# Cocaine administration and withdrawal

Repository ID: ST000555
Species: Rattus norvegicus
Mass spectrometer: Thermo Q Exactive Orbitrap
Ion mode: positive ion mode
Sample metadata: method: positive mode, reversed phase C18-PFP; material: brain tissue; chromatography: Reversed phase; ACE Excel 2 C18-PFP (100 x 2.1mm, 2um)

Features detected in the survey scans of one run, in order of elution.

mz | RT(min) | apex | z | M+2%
820.4 | 1.27 | 6.0e5 | 1 | 2
900.9 | 1.27 | 4.0e5 | 1 | 4
909.8 | 1.27 | 3.7e5 | 1 | 8
982.1 | 1.28 | 2.5e5 | 1 | 15
985.6 | 1.28 | 1.7e5 | 1 | 8
901.3 | 1.28 | 2.7e5 | - | -
202.2 | 1.28 | 2.5e5 | 1 | 16
990.6 | 1.28 | 1.9e5 | 1 | -
153.1 | 1.29 | 1.0e6 | 1 | -
259.1 | 1.29 | 5.7e5 | 1 | -
348.1 | 1.30 | 5.7e5 | 1 | 2
312.1 | 1.30 | 5.7e5 | 1 | 7
124.1 | 1.30 | 2.5e5 | - | -
107.1 | 1.30 | 2.0e5 | 1 | -
221.1 | 1.30 | 1.8e5 | 1 | -
139.0 | 1.30 | 1.7e5 | - | -
391.0 | 1.30 | 1.6e5 | 1 | 8
130.1 | 1.30 | 5.5e5 | - | -
332.1 | 1.30 | 1.6e5 | 1 | -
225.1 | 1.31 | 1.4e6 | 1 | 5
288.9 | 1.31 | 1.8e5 | 1 | -
233.1 | 1.33 | 3.6e5 | 1 | 5
190.1 | 1.33 | 3.2e5 | 1 | -
374.2 | 1.33 | 2.2e5 | - | -
488.7 | 1.34 | 6.6e5 | 1 | 5
186.1 | 1.35 | 6.0e6 | 1 | 1
429.8 | 1.35 | 9.2e5 | 1 | 4
429.0 | 1.35 | 2.2e5 | - | -
185.2 | 1.35 | 2.1e5 | - | -
375.0 | 1.35 | 2.1e5 | - | -
245.1 | 1.35 | 1.4e6 | 1 | -
182.2 | 1.35 | 2.3e5 | 1 | 11
118.2 | 1.37 | 6.9e5 | - | -
196.1 | 1.38 | 6.7e5 | 1 | 14
174.2 | 1.39 | 1.9e5 | - | -
119.1 | 1.39 | 9.2e5 | 1 | 2
136.1 | 1.39 | 3.7e5 | 1 | -
241.2 | 1.39 | 2.6e5 | - | -
238.1 | 1.40 | 1.1e6 | 1 | -
181.1 | 1.40 | 1.7e5 | - | -
145.1 | 1.41 | 7.0e5 | 1 | -
386.0 | 1.41 | 2.8e5 | 1 | 10
260.2 | 1.43 | 2.3e5 | 1 | -
346.0 | 1.43 | 2.2e5 | 1 | -
96.9 | 1.43 | 2.9e5 | 1 | -
135.1 | 1.44 | 2.4e5 | - | -
152.1 | 1.44 | 1.5e5 | - | -
312.8 | 1.45 | 4.1e5 | - | -
468.4 | 1.45 | 3.2e5 | 1 | -
268.1 | 1.45 | 2.3e5 | - | -
537.9 | 1.47 | 6.6e5 | 1 | 7
132.1 | 1.47 | 3.9e7 | 1 | 1
262.8 | 1.47 | 1.7e6 | 1 | 2
86.2 | 1.47 | 4.1e5 | 1 | -
262.2 | 1.47 | 3.4e5 | - | -
252.2 | 1.47 | 2.7e5 | - | -
275.9 | 1.48 | 2.5e5 | 1 | -
284.0 | 1.50 | 1.4e6 | 1 | 2
536.9 | 1.50 | 2.7e6 | 1 | 4
269.0 | 1.50 | 2.7e6 | 1 | 2
551.8 | 1.50 | 8.9e5 | 1 | 4
135.1 | 1.52 | 2.4e7 | 1 | 1
399.7 | 1.52 | 1.3e6 | 1 | -
402.8 | 1.52 | 1.2e6 | 1 | 4
402.1 | 1.52 | 3.2e5 | - | -
89.2 | 1.52 | 1.7e5 | - | -
265.8 | 1.52 | 1.4e6 | 1 | -
132.1 | 1.53 | 3.8e7 | 1 | -
262.8 | 1.53 | 1.8e6 | 1 | -
86.2 | 1.53 | 3.9e5 | - | -
265.2 | 1.53 | 2.7e5 | - | -
191.9 | 1.53 | 1.7e5 | - | -
262.2 | 1.55 | 2.9e5 | - | -
159.1 | 1.57 | 4.6e5 | 1 | -
126.1 | 1.59 | 3.2e5 | 1 | -
212.0 | 1.60 | 2.0e5 | - | -
294.1 | 1.60 | 5.9e6 | 1 | 2
194.1 | 1.60 | 1.8e5 | - | -
180.2 | 1.61 | 6.6e5 | 1 | -
371.1 | 1.63 | 5.1e5 | 1 | -
288.1 | 1.63 | 3.0e5 | 1 | 5
285.0 | 1.64 | 3.5e5 | 1 | -
183.1 | 1.66 | 2.7e5 | - | -
198.1 | 1.69 | 3.9e5 | - | -
285.0 | 1.69 | 2.7e5 | - | -
145.2 | 1.70 | 4.1e5 | - | -
133.1 | 1.74 | 2.2e5 | - | -
243.3 | 1.74 | 1.8e5 | 1 | -
209.1 | 1.75 | 7.8e6 | 1 | 1
298.0 | 1.75 | 2.7e5 | 1 | -
416.9 | 1.75 | 2.1e5 | 1 | 11
249.1 | 1.76 | 1.7e5 | - | -
290.2 | 1.81 | 1.9e5 | 1 | -
413.9 | 1.85 | 2.7e5 | 1 | 11
239.1 | 1.85 | 1.7e5 | 1 | -
360.2 | 1.86 | 5.0e5 | 1 | 6
174.2 | 1.87 | 2.2e7 | 1 | 1
173.3 | 1.87 | 1.0e6 | - | -
347.0 | 1.87 | 6.8e5 | 1 | 4
247.1 | 1.87 | 3.2e5 | 1 | -
339.0 | 1.88 | 2.9e5 | - | -
330.2 | 1.89 | 2.0e5 | - | -
166.1 | 1.89 | 3.7e7 | 1 | 1
330.8 | 1.89 | 1.9e6 | 1 | 3
120.2 | 1.89 | 3.6e5 | 1 | -
362.5 | 1.90 | 3.2e5 | - | -
441.7 | 1.90 | 2.6e5 | 1 | -
198.1 | 1.91 | 4.3e6 | 1 | 2
328.1 | 1.93 | 3.1e6 | 1 | -
360.1 | 1.93 | 3.9e5 | 1 | -
428.7 | 1.95 | 2.8e5 | - | -
551.0 | 1.96 | 1.7e5 | 1 | -
520.0 | 1.97 | 8.3e5 | 1 | 6
269.1 | 1.98 | 5.4e5 | 1 | 7
196.1 | 1.98 | 3.3e5 | 1 | -
133.2 | 2.00 | 2.0e5 | - | -
150.1 | 2.00 | 1.6e5 | - | -
249.2 | 2.01 | 6.4e5 | 1 | -
594.1 | 2.02 | 2.5e5 | 1 | 9
220.2 | 2.03 | 4.5e6 | 1 | 2
438.6 | 2.03 | 2.8e5 | 1 | -
461.0 | 2.03 | 1.6e5 | 1 | 23
384.1 | 2.04 | 9.9e5 | 1 | -
630.6 | 2.04 | 2.2e5 | - | -
473.4 | 2.05 | 5.3e5 | - | -
379.0 | 2.05 | 1.7e5 | 1 | -
358.0 | 2.06 | 1.6e6 | 1 | 4
714.9 | 2.06 | 7.1e5 | 1 | 9
749.3 | 2.06 | 2.2e5 | 1 | -
375.9 | 2.06 | 1.7e5 | - | -
342.0 | 2.07 | 1.8e5 | 1 | -
316.3 | 2.07 | 1.7e5 | 1 | -
189.2 | 2.10 | 2.0e5 | 1 | -
418.1 | 2.10 | 1.9e5 | 1 | -
469.4 | 2.14 | 1.1e6 | - | -
625.6 | 2.14 | 7.6e5 | - | -
375.8 | 2.14 | 3.1e5 | - | -
403.2 | 2.14 | 1.8e5 | 1 | 7
625.2 | 2.15 | 2.7e5 | - | -
357.9 | 2.15 | 1.7e5 | 1 | -
162.1 | 2.16 | 2.6e5 | - | -
316.2 | 2.17 | 3.0e5 | 1 | -
367.1 | 2.20 | 1.2e6 | 1 | 4
419.0 | 2.21 | 4.3e5 | 1 | 8
404.9 | 2.21 | 1.8e5 | 1 | 12
210.1 | 2.22 | 1.5e7 | 1 | 2
209.3 | 2.22 | 1.6e6 | - | -
419.1 | 2.22 | 5.4e5 | 1 | 7
196.1 | 2.22 | 4.6e5 | 1 | -
414.0 | 2.23 | 4.7e5 | 1 | 6
301.3 | 2.23 | 3.1e5 | 1 | -
413.3 | 2.23 | 3.0e5 | - | -
205.1 | 2.24 | 3.6e7 | 1 | 1
408.9 | 2.24 | 3.3e6 | 1 | 3
188.2 | 2.24 | 5.1e5 | 1 | -
816.9 | 2.24 | 3.6e5 | - | -
471.8 | 2.24 | 2.2e5 | 1 | -
348.9 | 2.24 | 1.6e5 | 1 | 25
707.0 | 2.24 | 1.6e5 | 1 | -
288.3 | 2.25 | 2.1e5 | 1 | -
96.0 | 2.25 | 1.8e5 | - | -
431.3 | 2.28 | 2.2e5 | - | -
696.6 | 2.29 | 3.7e5 | - | -
465.0 | 2.30 | 8.4e5 | - | -
316.3 | 2.31 | 1.6e5 | 1 | 9
459.6 | 2.31 | 2.0e5 | - | -
301.3 | 2.32 | 1.0e6 | 1 | 4
508.1 | 2.36 | 2.2e5 | - | -
507.7 | 2.37 | 2.2e5 | - | -
130.2 | 2.37 | 3.6e6 | 1 | -
96.1 | 2.38 | 1.6e5 | - | -
146.2 | 2.41 | 1.9e5 | - | -
114.2 | 2.47 | 4.4e5 | 1 | -
300.1 | 2.47 | 2.8e5 | - | -
596.2 | 2.48 | 2.7e5 | 1 | -
261.2 | 2.48 | 2.0e5 | - | -
440.2 | 2.50 | 2.2e5 | - | -
653.0 | 2.52 | 2.0e5 | 1 | -
435.9 | 2.52 | 3.1e5 | - | -
469.6 | 2.53 | 1.3e6 | - | -
703.6 | 2.53 | 6.7e5 | 1 | -
227.2 | 2.53 | 2.2e5 | - | -
704.1 | 2.53 | 3.7e5 | 1 | -
198.1 | 2.54 | 2.1e5 | - | -
197.1 | 2.55 | 6.3e5 | - | -
598.4 | 2.56 | 2.1e5 | - | -
416.1 | 2.56 | 1.4e6 | 1 | 7
170.2 | 2.57 | 1.7e6 | 1 | -
337.9 | 2.57 | 2.1e5 | 1 | -
360.1 | 2.57 | 2.0e5 | - | -
169.2 | 2.58 | 7.1e6 | - | -
186.1 | 2.58 | 1.7e6 | 1 | 4
168.2 | 2.58 | 1.2e6 | - | -
336.8 | 2.58 | 4.6e5 | - | -
374.9 | 2.58 | 1.9e5 | 1 | -
191.2 | 2.58 | 1.7e5 | - | -
352.8 | 2.58 | 7.5e5 | 1 | 5
351.9 | 2.58 | 2.3e5 | - | -
573.9 | 2.58 | 2.2e5 | - | -
185.1 | 2.59 | 7.1e6 | - | -
368.8 | 2.59 | 2.7e6 | 1 | 4
201.9 | 2.59 | 6.9e5 | 1 | -
368.1 | 2.59 | 4.8e5 | - | -
261.1 | 2.59 | 3.9e5 | 1 | -
390.9 | 2.59 | 2.5e5 | - | -
207.2 | 2.59 | 1.7e5 | - | -
385.4 | 2.59 | 1.5e5 | 1 | -
190.1 | 2.60 | 8.4e5 | - | -
150.2 | 2.60 | 2.8e5 | - | -
710.9 | 2.62 | 1.7e5 | - | -
567.1 | 2.64 | 3.5e5 | - | -
415.6 | 2.64 | 3.2e5 | - | -
401.2 | 2.64 | 2.0e5 | - | -
401.8 | 2.65 | 1.0e6 | 1 | 5
357.0 | 2.65 | 3.4e5 | 1 | -
194.1 | 2.65 | 2.3e5 | - | -
344.2 | 2.66 | 4.0e5 | 1 | 5
569.0 | 2.67 | 3.6e5 | 1 | -
725.1 | 2.67 | 2.6e5 | 1 | -
580.3 | 2.67 | 2.0e5 | - | -
569.4 | 2.67 | 2.8e5 | - | -
235.2 | 2.68 | 1.3e6 | 1 | 2
627.9 | 2.68 | 2.7e5 | 1 | -
488.8 | 2.70 | 2.3e5 | - | -
564.0 | 2.70 | 4.4e5 | - | -
267.9 | 2.70 | 2.1e5 | 1 | 11
251.1 | 2.70 | 2.0e5 | 1 | -
302.2 | 2.72 | 2.3e5 | 1 | -
362.1 | 2.74 | 3.6e6 | 1 | -
364.1 | 2.74 | 1.2e6 | 1 | 4
200.1 | 2.74 | 4.0e7 | 1 | 27
400.7 | 2.74 | 8.7e5 | 1 | 16
559.4 | 2.74 | 2.7e5 | 1 | -
399.8 | 2.74 | 2.5e5 | - | -
154.2 | 2.74 | 2.1e5 | - | -
698.9 | 2.75 | 3.4e5 | 1 | -
931.4 | 2.76 | 1.9e5 | 1 | -
874.9 | 2.76 | 1.3e6 | - | -
525.5 | 2.76 | 1.3e6 | - | -
656.6 | 2.77 | 2.8e6 | - | -
875.5 | 2.77 | 5.7e5 | - | -
502.9 | 2.78 | 5.5e5 | - | -
670.2 | 2.78 | 4.4e5 | - | -
656.1 | 2.78 | 2.6e5 | - | -
539.2 | 2.80 | 5.2e5 | 1 | 9
245.1 | 2.80 | 3.1e5 | 1 | 9
550.3 | 2.80 | 2.2e5 | - | -
493.6 | 2.81 | 2.3e5 | - | -
985.8 | 2.81 | 2.2e5 | 1 | -
740.0 | 2.82 | 1.2e6 | - | -
592.2 | 2.82 | 9.0e5 | 1 | -
986.3 | 2.82 | 4.8e5 | - | -
970.2 | 2.82 | 1.0e6 | - | -
388.2 | 2.83 | 4.0e5 | 1 | 6
808.7 | 2.84 | 4.9e5 | - | -
727.5 | 2.84 | 2.4e5 | - | -
679.3 | 2.84 | 2.3e5 | - | -
673.1 | 2.84 | 2.0e5 | - | -
510.0 | 2.85 | 6.1e5 | - | -
698.4 | 2.85 | 1.9e5 | 1 | -
166.1 | 2.85 | 1.7e5 | - | -
679.7 | 2.86 | 4.0e5 | - | -
377.3 | 2.87 | 5.5e6 | 1 | 3
860.2 | 2.87 | 2.0e5 | - | -
574.1 | 2.88 | 1.8e5 | - | -
717.5 | 2.88 | 1.7e5 | - | -
846.0 | 2.88 | 1.6e5 | - | -
594.3 | 2.88 | 2.5e5 | 1 | -
445.2 | 2.88 | 1.6e5 | 1 | 20
822.4 | 2.89 | 1.9e5 | 1 | -
789.6 | 2.90 | 8.4e5 | - | -
506.4 | 2.90 | 5.5e5 | - | -
634.8 | 2.90 | 3.6e5 | - | -
474.2 | 2.90 | 3.6e5 | 1 | -
674.7 | 2.90 | 3.1e5 | - | -
236.1 | 2.90 | 2.1e5 | 1 | -
570.7 | 2.90 | 2.0e5 | - | -
592.5 | 2.90 | 1.8e6 | - | -
669.7 | 2.90 | 1.9e5 | - | -
972.9 | 2.91 | 7.1e5 | - | -
793.3 | 2.91 | 4.7e5 | - | -
973.6 | 2.91 | 2.8e5 | 1 | -
666.9 | 2.91 | 1.6e5 | 1 | -
811.0 | 2.92 | 4.9e5 | - | -
624.3 | 2.92 | 2.9e5 | 1 | -
675.8 | 2.92 | 6.8e5 | - | -
546.2 | 2.92 | 3.9e5 | - | -
654.5 | 2.92 | 2.0e5 | - | -
818.6 | 2.93 | 3.1e6 | - | -
655.0 | 2.93 | 2.2e6 | - | -
817.9 | 2.93 | 4.6e5 | - | -
545.9 | 2.94 | 5.9e5 | - | -
540.9 | 2.94 | 3.3e5 | 1 | -
375.2 | 2.94 | 1.8e5 | 1 | -
900.7 | 2.94 | 4.8e5 | 1 | -
642.0 | 2.94 | 4.0e5 | 1 | -
244.0 | 2.95 | 8.6e6 | 1 | -
246.1 | 2.95 | 8.4e6 | 1 | 1
900.4 | 2.95 | 4.0e5 | 1 | -
513.8 | 2.95 | 3.1e5 | 1 | -
855.9 | 2.95 | 2.8e5 | - | -
488.5 | 2.95 | 2.4e5 | - | -
855.5 | 2.96 | 3.8e5 | - | -
877.6 | 2.96 | 2.3e6 | - | -
876.9 | 2.96 | 2.8e5 | - | -
972.1 | 2.96 | 1.9e5 | - | -
702.3 | 2.97 | 2.2e6 | - | -
585.5 | 2.97 | 5.7e5 | 1 | -
432.3 | 2.97 | 4.1e5 | 1 | -
648.6 | 2.97 | 2.9e5 | 1 | 18
612.5 | 2.97 | 1.7e5 | 1 | -
918.3 | 2.97 | 1.7e5 | - | -
799.0 | 2.98 | 1.2e6 | - | -
479.8 | 2.98 | 4.5e5 | - | -
734.5 | 2.98 | 2.2e5 | - | -
917.8 | 2.98 | 1.6e5 | - | -
599.5 | 2.98 | 2.5e6 | - | -
724.5 | 2.99 | 2.1e5 | - | -
638.5 | 3.00 | 4.9e5 | - | -
724.1 | 3.00 | 2.4e5 | - | -
850.9 | 3.00 | 2.0e5 | - | -
511.0 | 3.00 | 1.7e5 | - | -
683.0 | 3.01 | 1.4e6 | 1 | -
546.5 | 3.01 | 6.1e5 | - | -
909.9 | 3.01 | 5.1e5 | 1 | 8
708.9 | 3.02 | 4.6e5 | 1 | -
531.9 | 3.02 | 2.2e5 | - | -
794.2 | 3.02 | 9.3e5 | 1 | 5
477.0 | 3.02 | 2.5e5 | - | -
596.1 | 3.03 | 1.6e6 | - | -
729.4 | 3.03 | 2.5e5 | - | -
590.3 | 3.03 | 2.0e5 | - | -
583.5 | 3.03 | 1.7e5 | - | -
728.9 | 3.04 | 2.9e5 | - | -
786.5 | 3.04 | 2.6e5 | 1 | 16
595.3 | 3.04 | 1.9e5 | - | -
214.1 | 3.04 | 1.8e5 | 1 | -
679.4 | 3.05 | 7.6e5 | - | -
905.1 | 3.05 | 3.8e5 | - | -
743.8 | 3.05 | 3.3e5 | - | -
543.7 | 3.05 | 3.1e5 | 1 | -
558.2 | 3.05 | 2.5e5 | - | -
753.8 | 3.05 | 2.2e5 | - | -
678.7 | 3.05 | 1.9e5 | - | -
754.5 | 3.06 | 1.9e6 | - | -
603.7 | 3.06 | 1.1e6 | - | -
673.6 | 3.06 | 2.4e5 | - | -
766.9 | 3.06 | 2.7e5 | - | -
767.6 | 3.07 | 1.7e6 | - | -
639.8 | 3.07 | 9.3e5 | - | -
959.2 | 3.07 | 8.8e5 | - | -
771.4 | 3.07 | 4.8e5 | 1 | -
548.5 | 3.07 | 3.5e5 | - | -
641.4 | 3.07 | 3.0e5 | 1 | -
617.0 | 3.08 | 4.0e5 | 1 | -
770.9 | 3.08 | 8.7e5 | - | -
736.0 | 3.08 | 3.1e5 | - | -
476.3 | 3.09 | 3.5e5 | 1 | 7
736.4 | 3.10 | 5.7e5 | - | -
742.0 | 3.10 | 2.7e5 | - | -
589.2 | 3.10 | 2.2e5 | - | -
980.9 | 3.10 | 1.8e5 | 1 | -
742.6 | 3.11 | 1.9e5 | - | -
813.1 | 3.11 | 2.9e5 | - | -
813.8 | 3.11 | 2.4e5 | - | -
761.6 | 3.12 | 2.2e6 | - | -
650.9 | 3.12 | 2.1e5 | - | -
774.6 | 3.12 | 1.6e5 | 1 | -
609.3 | 3.13 | 9.6e5 | - | -
813.5 | 3.13 | 6.5e5 | - | -
732.6 | 3.13 | 3.8e5 | - | -
828.9 | 3.13 | 1.7e5 | - | -
761.0 | 3.14 | 3.6e5 | - | -
855.2 | 3.14 | 8.7e5 | - | -
160.2 | 3.14 | 4.5e5 | 1 | -
726.9 | 3.14 | 3.5e5 | - | -
376.1 | 3.14 | 2.6e5 | 1 | 29
267.1 | 3.14 | 2.4e5 | 1 | 11
570.5 | 3.14 | 2.4e5 | - | -
683.8 | 3.14 | 2.2e5 | - | -
822.7 | 3.14 | 1.7e5 | - | -
234.1 | 3.15 | 3.7e6 | 1 | 2
217.1 | 3.15 | 2.6e6 | 1 | 3
684.4 | 3.15 | 7.5e5 | 1 | 5
855.6 | 3.15 | 5.9e5 | - | -
139.2 | 3.15 | 5.2e5 | 1 | -
811.3 | 3.15 | 3.4e5 | 1 | -
239.2 | 3.15 | 2.7e5 | 1 | 4
649.3 | 3.15 | 2.5e5 | - | -
993.3 | 3.15 | 2.3e5 | 1 | -
449.6 | 3.15 | 2.0e5 | - | -
95.9 | 3.15 | 1.6e5 | - | -
758.0 | 3.16 | 1.5e6 | - | -
606.6 | 3.16 | 8.2e5 | - | -
662.6 | 3.16 | 6.4e5 | 1 | 10
810.7 | 3.16 | 4.3e5 | - | -
648.8 | 3.16 | 1.9e5 | - | -
757.2 | 3.16 | 1.6e5 | - | -
752.0 | 3.16 | 2.2e5 | - | -
894.8 | 3.17 | 7.5e5 | - | -
